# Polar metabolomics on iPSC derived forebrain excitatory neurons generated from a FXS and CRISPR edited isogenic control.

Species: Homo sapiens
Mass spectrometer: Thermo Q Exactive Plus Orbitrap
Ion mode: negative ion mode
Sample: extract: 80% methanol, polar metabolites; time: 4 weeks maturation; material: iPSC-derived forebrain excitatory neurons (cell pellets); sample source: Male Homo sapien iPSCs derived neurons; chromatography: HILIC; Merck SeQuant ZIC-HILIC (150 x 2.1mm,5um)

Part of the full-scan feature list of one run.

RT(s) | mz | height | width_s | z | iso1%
435 | 79.029 | 8.7e4 | 7 | - | -
435 | 158.054 | 8.1e4 | 17 | - | -
435 | 108.032 | 7.6e4 | 27 | - | -
435 | 187.073 | 7.5e4 | 7 | - | -
435 | 257.116 | 7.4e4 | 6 | - | -
435 | 132.039 | 7.1e4 | 14 | - | -
435 | 147.055 | 7.1e4 | 10 | - | -
435 | 94.040 | 7.0e4 | 42 | - | -
435 | 144.019 | 6.4e4 | 29 | - | -
435 | 149.035 | 6.4e4 | 17 | - | -
435 | 207.088 | 6.3e4 | 7 | - | -
435 | 173.957 | 6.3e4 | 80 | - | -
435 | 187.081 | 6.3e4 | 19 | - | -
435 | 153.030 | 6.1e4 | 23 | - | -
435 | 181.051 | 5.7e4 | 9 | - | -
435 | 195.067 | 5.7e4 | 10 | - | -
435 | 201.089 | 5.5e4 | 23 | - | -
435 | 217.084 | 5.5e4 | 6 | - | -
435 | 123.030 | 5.4e4 | 7 | - | -
435 | 186.041 | 5.4e4 | 9 | - | -
435 | 189.041 | 5.2e4 | 7 | - | -
435 | 240.100 | 5.2e4 | 7 | - | -
435 | 119.035 | 5.1e4 | 7 | - | -
435 | 215.068 | 5.0e4 | 16 | - | -
435 | 199.098 | 4.9e4 | 19 | - | -
435 | 197.057 | 4.9e4 | 13 | - | -
435 | 160.070 | 4.8e4 | 33 | - | -
435 | 220.101 | 4.7e4 | 12 | - | -
435 | 174.041 | 4.7e4 | 20 | - | -
435 | 231.100 | 4.7e4 | 6 | - | -
435 | 176.065 | 4.6e4 | 6 | - | -
435 | 131.043 | 4.6e4 | 9 | - | -
435 | 235.074 | 4.3e4 | 6 | - | -
435 | 149.082 | 4.3e4 | 35 | - | -
435 | 121.003 | 4.3e4 | 9 | - | -
435 | 137.986 | 4.3e4 | 13 | - | -
435 | 170.072 | 4.2e4 | 14 | - | -
435 | 139.061 | 4.1e4 | 7 | - | -
435 | 284.127 | 4.1e4 | 4 | - | -
435 | 168.041 | 3.9e4 | 6 | - | -
435 | 123.066 | 3.8e4 | 10 | - | -
435 | 93.045 | 3.8e4 | 9 | - | -
435 | 167.045 | 3.7e4 | 7 | - | -
435 | 164.057 | 3.7e4 | 13 | - | -
435 | 214.109 | 3.7e4 | 16 | - | -
435 | 186.067 | 3.6e4 | 7 | - | -
435 | 256.120 | 3.4e4 | 4 | - | -
435 | 80.010 | 3.4e4 | 19 | - | -
435 | 182.056 | 3.3e4 | 17 | - | -
435 | 192.088 | 3.3e4 | 6 | - | -
435 | 151.070 | 3.3e4 | 6 | - | -
435 | 254.116 | 3.2e4 | 6 | - | -
435 | 125.071 | 3.1e4 | 7 | - | -
436 | 162.959 | 1.8e5 | 22 | - | -
436 | 212.057 | 7.8e4 | 16 | - | -
436 | 215.056 | 5.8e4 | 94 | - | -
436 | 220.084 | 5.7e4 | 8 | - | -
436 | 180.957 | 5.6e4 | 17 | - | -
436 | 246.930 | 3.6e4 | 10 | - | -
436 | 205.092 | 3.0e4 | 7 | - | -
437 | 90.970 | 2.2e5 | 84 | - | -
437 | 90.932 | 5.9e4 | 19 | - | -
437 | 222.915 | 5.4e4 | 16 | - | -
437 | 312.012 | 4.5e4 | 16 | - | -
437 | 188.939 | 3.5e4 | 14 | - | -
437 | 174.954 | 3.4e4 | 12 | - | -
437 | 158.126 | 3.0e4 | 7 | - | -
439 | 100.984 | 8.7e4 | 92 | - | -
439 | 156.942 | 8.2e4 | 22 | - | -
439 | 262.908 | 4.8e4 | 14 | - | -
439 | 71.013 | 4.5e4 | 12 | - | -
439 | 220.007 | 4.3e4 | 13 | - | -
439 | 123.901 | 3.8e4 | 9 | - | -
439 | 77.968 | 3.8e4 | 7 | - | -
439 | 78.966 | 3.5e4 | 6 | - | -
439 | 403.556 | 3.2e4 | 6 | - | -
439 | 200.173 | 3.1e4 | 10 | - | -
440 | 287.052 | 6.2e4 | 12 | - | -
440 | 334.897 | 3.0e4 | 16 | - | -
443 | 117.020 | 1.5e5 | 9 | - | -
443 | 122.024 | 6.6e4 | 136 | - | -
443 | 164.065 | 6.2e4 | 4 | - | -
443 | 178.073 | 5.8e4 | 12 | - | -
443 | 112.050 | 5.1e4 | 7 | - | -
443 | 189.089 | 4.4e4 | 6 | - | -
443 | 127.014 | 4.1e4 | 6 | - | -
443 | 151.039 | 3.9e4 | 19 | - | -
443 | 238.085 | 3.8e4 | 6 | - | -
443 | 151.070 | 3.3e4 | 7 | - | -
443 | 253.121 | 3.3e4 | 23 | - | -
445 | 255.822 | 4.3e4 | 6 | - | -
445 | 257.819 | 3.9e4 | 6 | - | -
445 | 180.925 | 3.8e4 | 6 | - | -
445 | 223.994 | 3.2e4 | 6 | - | -
445 | 142.916 | 3.1e4 | 9 | - | -
445 | 221.997 | 8.4e4 | 9 | - | -
446 | 94.924 | 2.2e5 | 4 | - | -
446 | 119.946 | 5.9e4 | 16 | - | -
446 | 224.013 | 4.0e4 | 7 | - | -
448 | 174.828 | 5.1e4 | 7 | - | -
448 | 252.839 | 3.4e4 | 7 | - | -
449 | 217.030 | 1.3e5 | 14 | - | -
449 | 171.831 | 5.8e4 | 14 | - | -
449 | 255.837 | 4.6e4 | 5 | - | -
449 | 256.836 | 4.0e4 | 6 | 1 | 23
450 | 199.804 | 1.6e5 | 14 | - | -
450 | 169.833 | 1.2e5 | 12 | - | -
450 | 167.020 | 9.0e4 | 7 | - | -
450 | 229.072 | 7.4e4 | 12 | - | -
450 | 252.884 | 6.6e4 | 8 | - | -
450 | 254.882 | 6.5e4 | 8 | - | -
450 | 258.837 | 4.5e4 | 7 | - | -
450 | 208.789 | 4.5e4 | 9 | - | -
450 | 209.787 | 4.3e4 | 6 | - | -
450 | 72.008 | 3.6e4 | 14 | - | -
450 | 230.801 | 3.4e4 | 9 | - | -
450 | 132.899 | 3.4e4 | 6 | - | -
452 | 155.910 | 1.7e5 | 16 | - | -
452 | 157.907 | 1.7e5 | 16 | - | -
452 | 212.883 | 1.1e5 | 12 | - | -
452 | 211.931 | 7.5e4 | 12 | - | -
452 | 135.894 | 7.0e4 | 14 | - | -
452 | 245.115 | 6.8e4 | 16 | - | -
452 | 417.180 | 6.8e4 | 15 | 1 | 24
452 | 174.828 | 5.0e4 | 12 | - | -
452 | 236.105 | 4.7e4 | 12 | - | -
452 | 329.153 | 4.6e4 | 10 | 1 | 11
452 | 262.996 | 4.1e4 | 7 | - | -
452 | 202.803 | 3.9e4 | 23 | - | -
452 | 221.067 | 3.5e4 | 12 | - | -
452 | 283.030 | 3.0e4 | 7 | - | -
453 | 209.934 | 2.0e5 | 12 | - | -
453 | 163.024 | 1.7e5 | 10 | - | -
453 | 103.002 | 8.9e4 | 10 | - | -
453 | 178.072 | 6.0e4 | 10 | - | -
453 | 212.928 | 4.8e4 | 10 | - | -
453 | 260.998 | 4.3e4 | 7 | - | -
453 | 239.004 | 4.2e4 | 10 | - | -
453 | 215.056 | 4.0e4 | 9 | - | -
453 | 315.905 | 3.3e4 | 13 | - | -
454 | 277.932 | 4.2e4 | 13 | - | -
454 | 295.932 | 3.4e4 | 9 | - | -
455 | 257.925 | 8.0e4 | 13 | - | -
455 | 174.860 | 7.4e4 | 25 | - | -
455 | 329.923 | 7.4e4 | 13 | - | -
455 | 293.055 | 7.3e4 | 7 | - | -
455 | 275.936 | 6.5e4 | 12 | - | -
455 | 182.824 | 6.3e4 | 7 | - | -
455 | 378.089 | 4.5e4 | 30 | - | -
455 | 335.902 | 4.3e4 | 11 | - | -
455 | 354.077 | 4.0e4 | 10 | - | -
455 | 260.918 | 3.9e4 | 7 | - | -
455 | 254.939 | 3.9e4 | 22 | - | -
455 | 423.034 | 3.8e4 | 6 | - | -
455 | 396.866 | 3.8e4 | 12 | - | -
455 | 283.977 | 3.7e4 | 9 | - | -
455 | 159.905 | 3.5e4 | 6 | - | -
455 | 257.962 | 3.2e4 | 9 | - | -
455 | 295.051 | 3.1e4 | 10 | - | -
455 | 336.899 | 1.5e5 | 11 | 1 | 23
455 | 311.912 | 1.1e5 | 10 | - | -
455 | 406.903 | 9.3e4 | 9 | 1 | 18
456 | 259.985 | 1.7e5 | 7 | 1 | 24
456 | 287.912 | 1.4e5 | 15 | - | -
456 | 140.872 | 1.3e5 | 12 | - | -
456 | 110.925 | 1.2e5 | 23 | - | -
456 | 110.975 | 1.2e5 | 14 | - | -
456 | 112.922 | 9.5e4 | 16 | - | -
456 | 366.886 | 9.3e4 | 22 | - | -
456 | 252.942 | 8.0e4 | 23 | - | -
456 | 200.806 | 7.1e4 | 28 | - | -
456 | 127.025 | 6.4e4 | 10 | - | -
456 | 169.834 | 6.4e4 | 12 | - | -
456 | 210.842 | 6.4e4 | 23 | - | -
456 | 234.930 | 6.0e4 | 23 | - | -
456 | 259.921 | 5.5e4 | 13 | - | -
456 | 182.861 | 5.5e4 | 14 | - | -
456 | 157.036 | 5.4e4 | 7 | - | -
456 | 82.960 | 5.3e4 | 15 | - | -
456 | 311.045 | 5.0e4 | 9 | - | -
456 | 272.795 | 4.9e4 | 12 | - | -
456 | 224.021 | 4.8e4 | 9 | - | -
456 | 293.936 | 4.3e4 | 6 | - | -
456 | 362.027 | 3.8e4 | 12 | - | -
456 | 247.061 | 3.7e4 | 22 | - | -
456 | 290.906 | 3.6e4 | 13 | - | -
456 | 346.879 | 6.1e4 | 21 | - | -
458 | 202.038 | 1.6e5 | 10 | - | -
458 | 152.883 | 1.1e5 | 29 | - | -
458 | 192.889 | 1.1e5 | 19 | - | -
458 | 150.886 | 1.1e5 | 16 | - | -
458 | 197.957 | 1.1e5 | 22 | - | -
458 | 155.035 | 9.8e4 | 6 | - | -
458 | 147.030 | 8.2e4 | 15 | - | -
458 | 117.020 | 8.2e4 | 7 | - | -
458 | 126.902 | 7.6e4 | 26 | - | -
458 | 144.866 | 7.1e4 | 28 | - | -
458 | 135.019 | 6.3e4 | 7 | - | -
458 | 251.106 | 6.0e4 | 26 | - | -
458 | 138.923 | 5.9e4 | 7 | - | -
458 | 176.858 | 5.6e4 | 26 | - | -
458 | 289.909 | 5.4e4 | 14 | - | -
458 | 164.057 | 5.4e4 | 7 | - | -
458 | 207.088 | 5.4e4 | 6 | - | -
458 | 190.062 | 5.1e4 | 12 | - | -
458 | 204.036 | 5.0e4 | 7 | - | -
458 | 281.980 | 4.9e4 | 9 | - | -
458 | 76.003 | 4.9e4 | 6 | - | -
458 | 220.084 | 4.6e4 | 4 | - | -
458 | 208.845 | 4.5e4 | 12 | - | -
458 | 126.055 | 4.4e4 | 9 | - | -
458 | 179.859 | 4.4e4 | 26 | - | -
458 | 146.863 | 4.2e4 | 26 | - | -
458 | 442.867 | 3.9e4 | 22 | 1 | 23
458 | 263.980 | 3.7e4 | 6 | - | -
458 | 243.065 | 3.4e4 | 4 | - | -
458 | 286.049 | 3.2e4 | 22 | - | -
458 | 295.097 | 7.9e4 | 10 | 1 | 9
458 | 365.889 | 3.5e4 | 22 | - | -
458 | 267.035 | 3.1e4 | 13 | - | -
459 | 310.902 | 2.0e5 | 22 | - | -
459 | 132.945 | 1.1e5 | 19 | - | -
459 | 204.825 | 6.4e4 | 17 | - | -
459 | 199.953 | 5.0e4 | 19 | - | -
459 | 202.828 | 4.9e4 | 16 | - | -
459 | 74.961 | 4.7e4 | 17 | - | -
459 | 156.912 | 4.4e4 | 10 | - | -
459 | 206.071 | 4.4e4 | 12 | - | -
459 | 176.082 | 3.7e4 | 6 | - | -
459 | 168.041 | 3.7e4 | 12 | - | -
459 | 134.942 | 3.7e4 | 9 | - | -
459 | 304.016 | 3.6e4 | 12 | - | -
459 | 361.975 | 3.1e4 | 10 | - | -
459 | 363.023 | 1.1e5 | 22 | 1 | 12
461 | 284.049 | 1.7e5 | 22 | - | -
461 | 346.891 | 1.4e5 | 20 | - | -
461 | 348.888 | 7.1e4 | 20 | - | -
461 | 220.101 | 5.6e4 | 19 | - | -
461 | 430.836 | 4.5e4 | 17 | 1 | 29
461 | 150.860 | 3.7e4 | 12 | - | -
461 | 154.880 | 3.3e4 | 10 | - | -
461 | 368.077 | 3.1e4 | 9 | - | -
461 | 312.900 | 3.0e4 | 22 | - | -
461 | 290.874 | 3.0e4 | 4 | - | -
461 | 508.813 | 3.2e4 | 17 | - | -
462 | 207.068 | 2.0e5 | 23 | - | -
462 | 219.052 | 7.2e4 | 25 | - | -
462 | 217.058 | 4.1e4 | 7 | - | -
462 | 370.869 | 1.3e5 | 20 | 1 | 29
463 | 248.054 | 1.7e5 | 22 | 1 | 4
463 | 348.877 | 3.6e4 | 19 | - | -
465 | 108.038 | 5.5e4 | 7 | - | -
465 | 158.071 | 5.3e4 | 6 | - | -
465 | 128.899 | 4.7e4 | 17 | - | -
465 | 126.030 | 4.3e4 | 22 | - | -
465 | 172.070 | 4.3e4 | 6 | - | -
466 | 177.859 | 7.9e4 | 29 | - | -
466 | 142.972 | 3.6e4 | 7 | - | -
466 | 294.888 | 3.0e4 | 20 | - | -
468 | 112.998 | 1.3e5 | 15 | - | -
468 | 288.877 | 1.1e5 | 16 | - | -
468 | 163.039 | 1.1e5 | 20 | - | -
468 | 105.018 | 1.1e5 | 20 | - | -
468 | 135.029 | 6.1e4 | 16 | - | -
468 | 72.942 | 5.1e4 | 12 | - | -
468 | 156.029 | 4.6e4 | 12 | - | -
468 | 99.007 | 4.3e4 | 46 | - | -
468 | 91.054 | 3.9e4 | 9 | - | -
468 | 226.868 | 3.3e4 | 10 | - | -
468 | 251.945 | 3.1e4 | 7 | - | -
469 | 292.892 | 1.6e5 | 20 | - | -
469 | 116.034 | 1.6e5 | 26 | - | -
469 | 158.081 | 1.6e5 | 33 | - | -
469 | 286.880 | 1.4e5 | 15 | - | -
469 | 88.003 | 1.4e5 | 16 | - | -
469 | 135.944 | 1.2e5 | 23 | - | -
469 | 174.946 | 1.1e5 | 20 | - | -
469 | 199.062 | 5.6e4 | 7 | - | -
469 | 137.939 | 4.8e4 | 19 | - | -
469 | 112.984 | 4.1e4 | 15 | - | -
469 | 151.039 | 3.5e4 | 10 | - | -
470 | 290.088 | 1.7e5 | 12 | - | -
471 | 176.056 | 1.5e5 | 10 | - | -
471 | 180.859 | 1.1e5 | 29 | - | -
471 | 154.915 | 1.0e5 | 4 | - | -
471 | 264.781 | 5.7e4 | 5 | - | -
471 | 326.065 | 5.3e4 | 10 | - | -
471 | 311.902 | 4.8e4 | 22 | - | -
471 | 156.912 | 4.8e4 | 6 | - | -
471 | 293.891 | 4.5e4 | 20 | - | -
471 | 182.856 | 3.1e4 | 6 | - | -
471 | 262.784 | 6.9e4 | 16 | - | -
471 | 260.787 | 3.7e4 | 6 | - | -
472 | 364.889 | 1.9e5 | 22 | - | -
472 | 233.924 | 1.8e5 | 22 | - | -
472 | 134.864 | 1.6e5 | 42 | - | -
472 | 268.801 | 1.5e5 | 23 | - | -
472 | 154.946 | 1.2e5 | 25 | - | -
472 | 270.798 | 1.1e5 | 7 | - | -
472 | 234.921 | 1.1e5 | 22 | - | -
472 | 268.902 | 1.0e5 | 22 | - | -
472 | 266.804 | 9.1e4 | 9 | - | -
472 | 178.858 | 8.5e4 | 26 | - | -
472 | 270.899 | 5.2e4 | 6 | - | -
472 | 273.974 | 4.5e4 | 3 | - | -
472 | 154.880 | 4.2e4 | 9 | - | -
472 | 290.906 | 4.0e4 | 7 | - | -
472 | 333.985 | 3.3e4 | 4 | - | -
472 | 345.866 | 3.2e4 | 4 | - | -
472 | 331.072 | 3.1e4 | 7 | - | -
472 | 253.942 | 3.1e4 | 3 | - | -
472 | 319.007 | 1.4e5 | 6 | 1 | 22
472 | 379.083 | 8.7e4 | 15 | - | -
472 | 227.951 | 8.4e4 | 8 | - | -
474 | 154.868 | 2.2e5 | 13 | - | -
474 | 209.934 | 1.9e5 | 7 | - | -
474 | 283.030 | 1.6e5 | 6 | - | -
474 | 245.924 | 1.4e5 | 4 | - | -
474 | 187.097 | 1.0e5 | 20 | - | -
474 | 247.920 | 9.7e4 | 6 | - | -
474 | 211.931 | 8.6e4 | 6 | - | -
474 | 229.948 | 8.3e4 | 6 | - | -
474 | 361.007 | 7.7e4 | 6 | - | -
474 | 331.919 | 6.1e4 | 6 | - | -
474 | 86.939 | 5.8e4 | 22 | - | -
474 | 103.002 | 4.8e4 | 26 | - | -
474 | 282.034 | 4.8e4 | 6 | - | -
474 | 170.081 | 4.4e4 | 43 | - | -
474 | 231.100 | 4.4e4 | 4 | - | -
474 | 229.072 | 4.3e4 | 14 | - | -
474 | 221.067 | 3.6e4 | 6 | - | -
474 | 318.011 | 3.6e4 | 6 | - | -
474 | 156.865 | 3.6e4 | 6 | - | -
474 | 249.917 | 3.4e4 | 3 | - | -
474 | 236.094 | 3.2e4 | 4 | - | -
474 | 252.066 | 3.1e4 | 4 | - | -
474 | 295.055 | 1.4e5 | 9 | - | -
474 | 275.055 | 1.3e5 | 13 | - | -
474 | 417.180 | 6.8e4 | 10 | - | -
474 | 329.153 | 4.4e4 | 7 | - | -
475 | 160.841 | 2.1e5 | 33 | - | -
475 | 168.835 | 1.7e5 | 13 | - | -
475 | 172.829 | 1.6e5 | 10 | - | -
475 | 136.891 | 1.6e5 | 38 | - | -
475 | 280.104 | 1.3e5 | 9 | 1 | 9
475 | 119.034 | 1.2e5 | 36 | - | -
475 | 169.833 | 1.1e5 | 7 | - | -
475 | 221.053 | 9.6e4 | 9 | - | -
475 | 136.862 | 7.8e4 | 46 | - | -
475 | 165.091 | 7.8e4 | 58 | - | -
475 | 297.053 | 6.9e4 | 9 | - | -
475 | 171.831 | 6.4e4 | 9 | - | -
475 | 156.066 | 6.0e4 | 65 | - | -
475 | 174.828 | 5.6e4 | 12 | - | -
475 | 321.004 | 5.2e4 | 6 | - | -
475 | 277.051 | 4.7e4 | 10 | - | -
475 | 206.082 | 4.6e4 | 17 | - | -
475 | 281.151 | 4.4e4 | 56 | - | -
475 | 353.014 | 4.2e4 | 8 | - | -
475 | 412.970 | 3.6e4 | 6 | - | -
475 | 355.011 | 3.5e4 | 7 | - | -
475 | 223.108 | 3.1e4 | 13 | - | -
475 | 368.992 | 5.0e4 | 8 | 1 | 10
475 | 236.105 | 4.2e4 | 13 | - | -
477 | 210.945 | 9.6e4 | 9 | - | -
477 | 135.894 | 6.4e4 | 13 | - | -
477 | 197.092 | 5.7e4 | 33 | - | -
477 | 211.097 | 5.2e4 | 57 | - | -
477 | 428.947 | 3.4e4 | 7 | - | -
477 | 351.883 | 3.4e4 | 7 | - | -
477 | 308.116 | 3.4e4 | 10 | - | -
477 | 260.980 | 3.2e4 | 6 | - | -
477 | 369.121 | 6.5e4 | 10 | 1 | 17
478 | 143.053 | 9.1e4 | 20 | - | -
478 | 146.045 | 7.6e4 | 30 | - | -
478 | 311.033 | 6.5e4 | 10 | 1 | 8
478 | 143.070 | 6.2e4 | 181 | - | -
478 | 103.998 | 6.1e4 | 64 | - | -
478 | 293.010 | 5.0e4 | 10 | - | -
478 | 151.039 | 4.5e4 | 38 | - | -
478 | 250.916 | 3.7e4 | 9 | - | -
478 | 331.002 | 3.6e4 | 10 | - | -
478 | 436.096 | 3.6e4 | 10 | 1 | 23
479 | 178.006 | 2.2e5 | 14 | - | -
479 | 329.006 | 6.5e4 | 9 | - | -
479 | 254.079 | 3.8e4 | 22 | - | -
481 | 306.100 | 8.6e4 | 16 | - | -
481 | 118.045 | 7.8e4 | 12 | - | -
481 | 317.050 | 6.8e4 | 7 | - | -
481 | 119.946 | 6.3e4 | 14 | - | -
481 | 148.062 | 5.8e4 | 38 | - | -
481 | 124.039 | 5.0e4 | 13 | - | -
481 | 235.074 | 3.0e4 | 7 | - | -
481 | 330.003 | 4.8e4 | 10 | - | -
482 | 133.040 | 1.6e5 | 9 | - | -
482 | 146.071 | 1.6e5 | 9 | - | -
482 | 129.018 | 1.2e5 | 22 | - | -
482 | 108.055 | 1.1e5 | 41 | - | -
482 | 135.055 | 1.1e5 | 9 | - | -
482 | 174.066 | 1.0e5 | 9 | - | -
